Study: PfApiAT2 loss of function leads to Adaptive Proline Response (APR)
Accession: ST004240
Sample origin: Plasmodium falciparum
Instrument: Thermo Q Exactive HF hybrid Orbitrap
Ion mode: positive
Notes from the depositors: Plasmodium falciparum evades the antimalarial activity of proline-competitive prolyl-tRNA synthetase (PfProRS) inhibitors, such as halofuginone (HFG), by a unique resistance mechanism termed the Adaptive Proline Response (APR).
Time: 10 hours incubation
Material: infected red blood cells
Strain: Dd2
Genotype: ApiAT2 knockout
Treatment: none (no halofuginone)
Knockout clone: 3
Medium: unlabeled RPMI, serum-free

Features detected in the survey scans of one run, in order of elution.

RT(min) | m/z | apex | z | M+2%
3.97 | 108.081 | 2.3e6 | - | -
3.97 | 654.130 | 9.2e5 | 1 | 35
3.97 | 619.158 | 6.1e5 | - | -
3.97 | 671.154 | 3.7e5 | 1 | -
3.99 | 89.060 | 3.7e5 | - | -
4.00 | 74.096 | 1.2e6 | - | -
4.00 | 151.096 | 1.9e6 | - | -
4.00 | 618.154 | 1.4e6 | - | -
4.00 | 194.067 | 1.0e6 | - | -
4.00 | 186.213 | 8.7e5 | - | -
4.01 | 187.218 | 3.8e5 | - | -
4.02 | 620.435 | 2.6e5 | 1 | -
4.02 | 187.218 | 3.7e5 | - | -
4.03 | 669.179 | 1.6e6 | 1 | 30
4.03 | 338.341 | 1.1e6 | 1 | -
4.03 | 652.152 | 6.2e5 | 1 | -
4.03 | 121.040 | 5.9e5 | - | -
4.03 | 173.078 | 2.9e5 | - | -
4.03 | 614.180 | 3.2e5 | 1 | -
4.03 | 697.209 | 2.6e5 | 1 | -
4.05 | 186.213 | 1.0e6 | - | -
4.05 | 214.079 | 3.4e5 | - | -
4.06 | 206.138 | 3.1e5 | - | -
4.07 | 80.948 | 3.6e5 | - | -
4.07 | 121.040 | 1.4e6 | - | -
4.07 | 186.214 | 1.0e6 | - | -
4.07 | 187.218 | 4.3e5 | - | -
4.07 | 83.576 | 2.6e5 | - | -
4.09 | 187.218 | 4.4e5 | - | -
4.10 | 74.096 | 1.2e6 | - | -
4.11 | 121.040 | 1.5e6 | - | -
4.11 | 187.218 | 4.4e5 | - | -
4.11 | 83.576 | 2.8e5 | - | -
4.12 | 139.050 | 1.7e6 | - | -
4.15 | 186.213 | 1.2e6 | - | -
4.15 | 187.218 | 5.2e5 | - | -
4.15 | 336.052 | 3.5e5 | - | -
4.17 | 74.096 | 1.3e6 | - | -
4.18 | 338.341 | 8.3e5 | - | -
4.18 | 648.163 | 2.7e5 | - | -
4.19 | 74.096 | 1.3e6 | - | -
4.19 | 686.157 | 4.0e5 | 1 | 33
4.19 | 685.148 | 3.1e5 | - | -
4.19 | 703.184 | 1.0e6 | 1 | 45
4.19 | 214.180 | 4.1e5 | - | -
4.20 | 187.218 | 5.0e5 | - | -
4.20 | 80.948 | 4.7e5 | - | -
4.20 | 98.512 | 4.2e5 | - | -
4.20 | 172.956 | 3.1e5 | - | -
4.20 | 110.020 | 2.6e5 | - | -
4.21 | 652.185 | 3.0e5 | - | -
4.22 | 214.100 | 2.7e5 | - | -
4.23 | 186.213 | 1.1e6 | - | -
4.26 | 186.213 | 1.3e6 | - | -
4.26 | 187.218 | 5.9e5 | - | -
4.27 | 664.462 | 2.9e5 | 1 | -
4.28 | 98.512 | 4.2e5 | - | -
4.28 | 74.096 | 1.5e6 | - | -
4.28 | 187.218 | 6.3e5 | - | -
4.29 | 338.049 | 6.4e5 | - | -
4.29 | 444.056 | 4.2e5 | - | -
4.29 | 133.086 | 3.0e5 | - | -
4.29 | 654.148 | 2.9e5 | - | -
4.32 | 672.179 | 3.4e5 | - | -
4.33 | 74.096 | 1.6e6 | - | -
4.33 | 186.213 | 1.4e6 | - | -
4.34 | 669.179 | 1.7e6 | 1 | -
4.34 | 614.180 | 4.6e5 | 1 | -
4.34 | 136.062 | 3.7e5 | - | -
4.34 | 118.065 | 1.0e6 | - | -
4.34 | 651.144 | 8.9e5 | - | -
4.34 | 652.151 | 8.2e5 | 1 | -
4.34 | 653.141 | 2.6e5 | - | -
4.35 | 217.104 | 6.9e5 | - | -
4.35 | 618.181 | 6.4e5 | - | -
4.36 | 671.176 | 5.5e5 | - | -
4.36 | 196.126 | 4.0e5 | - | -
4.36 | 697.209 | 2.9e5 | 1 | -
4.37 | 338.341 | 1.3e6 | 1 | -
4.37 | 104.107 | 3.0e5 | - | -
4.39 | 339.118 | 3.6e5 | 1 | -
4.39 | 89.060 | 2.7e5 | - | -
4.40 | 214.100 | 3.1e5 | - | -
4.40 | 215.088 | 2.9e5 | - | -
4.40 | 214.098 | 2.6e5 | - | -
4.43 | 74.096 | 1.8e6 | 1 | -
4.43 | 187.218 | 7.8e5 | - | -
4.44 | 353.047 | 3.5e5 | - | -
4.45 | 186.213 | 1.8e6 | - | -
4.46 | 159.030 | 5.4e5 | - | -
4.46 | 186.207 | 3.2e5 | - | -
4.46 | 214.079 | 3.8e5 | - | -
4.47 | 550.628 | 2.9e5 | - | -
4.47 | 184.073 | 1.4e6 | - | -
4.47 | 760.582 | 1.1e6 | 1 | -
4.47 | 339.288 | 7.5e5 | - | -
4.47 | 638.570 | 6.2e5 | - | -
4.47 | 520.508 | 5.3e5 | 1 | -
4.47 | 612.555 | 4.3e5 | - | -
4.47 | 313.273 | 3.8e5 | - | -
4.47 | 788.614 | 3.4e5 | - | -
4.47 | 636.555 | 3.0e5 | - | -
4.47 | 369.351 | 2.8e5 | - | -
4.48 | 335.334 | 2.9e5 | - | -
4.49 | 214.100 | 2.8e5 | - | -
4.50 | 187.218 | 8.5e5 | - | -
4.51 | 214.099 | 3.1e5 | - | -
4.52 | 520.508 | 3.0e5 | - | -
4.53 | 187.218 | 9.4e5 | - | -
4.53 | 86.095 | 4.0e5 | - | -
4.53 | 330.086 | 3.2e5 | - | -
4.53 | 284.318 | 2.6e5 | - | -
4.55 | 186.213 | 2.2e6 | - | -
4.55 | 160.022 | 4.1e5 | - | -
4.55 | 74.096 | 2.0e6 | - | -
4.56 | 338.341 | 7.9e5 | 1 | -
4.56 | 86.095 | 3.7e5 | - | -
4.56 | 214.081 | 3.2e5 | - | -
4.57 | 214.100 | 3.0e5 | - | -
4.57 | 340.046 | 5.3e5 | - | -
4.58 | 139.050 | 1.2e6 | - | -
4.58 | 74.096 | 1.8e6 | - | -
4.58 | 187.218 | 1.2e6 | - | -
4.59 | 130.050 | 8.0e5 | - | -
4.59 | 335.334 | 4.7e5 | - | -
4.59 | 220.081 | 4.6e5 | - | -
4.59 | 212.074 | 3.5e5 | - | -
4.59 | 172.060 | 2.9e5 | - | -
4.60 | 214.099 | 3.5e5 | - | -
4.60 | 77.038 | 2.7e5 | - | -
4.60 | 74.096 | 1.9e6 | 1 | -
4.60 | 190.071 | 5.4e5 | - | -
4.61 | 141.000 | 2.2e6 | - | -
4.63 | 313.273 | 3.1e5 | - | -
4.63 | 284.314 | 4.4e5 | - | -
4.64 | 186.205 | 4.4e5 | - | -
4.64 | 74.096 | 1.8e6 | - | -
4.64 | 362.341 | 6.8e5 | 1 | -
4.64 | 170.154 | 3.0e5 | - | -
4.65 | 332.330 | 5.9e5 | - | -
4.65 | 599.503 | 5.2e5 | 1 | -
4.65 | 601.518 | 8.8e5 | 1 | -
4.65 | 337.320 | 8.3e5 | - | -
4.65 | 603.534 | 7.6e5 | - | -
4.65 | 83.827 | 2.6e5 | - | -
4.66 | 187.218 | 1.1e6 | - | -
4.66 | 304.299 | 2.8e5 | - | -
4.66 | 270.315 | 4.8e5 | - | -
4.66 | 187.234 | 3.0e5 | - | -
4.66 | 83.576 | 1.1e6 | - | -
4.66 | 350.305 | 8.7e5 | 1 | -
4.66 | 242.284 | 4.9e5 | - | -
4.66 | 604.537 | 2.6e5 | - | -
4.67 | 182.081 | 4.5e5 | - | -
4.67 | 284.347 | 3.8e5 | - | -
4.67 | 217.088 | 3.0e5 | - | -
4.67 | 186.240 | 2.8e5 | - | -
4.68 | 335.329 | 4.9e5 | - | -
4.68 | 214.079 | 3.6e5 | - | -
4.68 | 214.100 | 3.5e5 | - | -
4.68 | 575.502 | 2.6e5 | - | -
4.69 | 77.038 | 2.6e5 | - | -
4.70 | 408.415 | 6.6e5 | - | -
4.70 | 286.273 | 2.9e5 | - | -
4.70 | 368.424 | 4.4e5 | - | -
4.70 | 359.305 | 3.4e5 | - | -
4.71 | 330.300 | 9.1e5 | 1 | -
4.71 | 284.347 | 4.7e5 | - | -
4.71 | 409.409 | 6.5e5 | 1 | -
4.71 | 349.292 | 4.0e5 | - | -
4.71 | 200.237 | 3.7e5 | - | -
4.71 | 142.159 | 3.3e5 | - | -
4.72 | 187.218 | 1.6e6 | - | -
4.72 | 184.206 | 2.8e5 | - | -
4.72 | 407.412 | 2.0e6 | - | -
4.72 | 128.143 | 5.2e5 | - | -
4.72 | 186.512 | 4.7e5 | - | -
4.72 | 185.934 | 4.3e5 | - | -
4.73 | 86.096 | 8.8e5 | - | -
4.74 | 86.096 | 8.2e5 | - | -
4.74 | 262.180 | 2.6e5 | - | -
4.74 | 348.289 | 1.5e6 | - | -
4.74 | 187.218 | 1.5e6 | 1 | -
4.75 | 377.145 | 7.8e5 | - | -
4.75 | 312.362 | 2.9e5 | - | -
4.75 | 230.247 | 4.9e5 | - | -
4.75 | 284.352 | 2.6e5 | - | -
4.76 | 130.154 | 2.7e5 | - | -
4.76 | 244.263 | 9.2e5 | 1 | -
4.76 | 284.314 | 6.8e5 | - | -
4.76 | 134.039 | 2.8e5 | - | -
4.77 | 74.024 | 1.3e6 | - | -
4.77 | 214.100 | 3.5e5 | - | -
4.78 | 124.087 | 1.5e6 | - | -
4.78 | 214.253 | 2.7e5 | - | -
4.78 | 317.324 | 6.7e5 | - | -
4.79 | 135.048 | 2.4e6 | - | -
4.79 | 74.024 | 1.9e6 | - | -
4.79 | 131.045 | 1.9e6 | - | -
4.79 | 71.081 | 3.1e5 | - | -
